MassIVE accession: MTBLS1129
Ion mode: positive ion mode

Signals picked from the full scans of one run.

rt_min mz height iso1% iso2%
0.45 195.966 2.1e4 - -
0.45 223.959 5.5e3 - -
0.46 646.038 8.1e3 25 -
0.47 215.089 5.5e3 - -
0.47 172.973 6.0e3 - -
0.48 233.055 5.1e3 - -
0.48 232.010 4.4e3 - -
0.49 112.005 4.4e3 - -
0.49 307.080 4.7e3 - -
0.50 141.956 2.4e4 - -
0.50 154.987 4.8e3 - -
0.51 156.040 1.0e4 - -
0.51 167.010 4.9e3 - -
0.51 182.058 4.3e3 - -
0.51 110.007 2.1e4 - -
0.51 128.949 1.7e4 - -
0.51 140.066 6.2e3 - -
0.51 123.038 5.1e3 - -
0.51 160.985 4.7e3 - -
0.51 166.082 4.6e3 - -
0.52 316.051 3.8e4 - -
0.52 140.999 2.3e4 - -
0.52 77.037 2.0e4 - -
0.52 273.954 1.5e4 - -
0.52 194.152 1.5e4 - -
0.53 160.133 1.5e4 - -
0.53 202.037 1.3e4 - -
0.53 135.029 1.0e4 - -
0.53 280.092 1.2e4 - -
0.53 247.044 1.2e4 - -
0.53 434.114 4.4e3 - -
0.54 515.146 8.2e3 37 -
0.54 196.986 7.9e3 - -
0.54 113.036 3.8e4 - -
0.54 112.051 3.4e4 - -
0.54 186.112 2.2e4 - -
0.54 324.058 1.3e4 - -
0.54 361.183 1.1e4 - -
0.55 175.121 3.1e4 7 -
0.55 188.024 2.6e4 - -
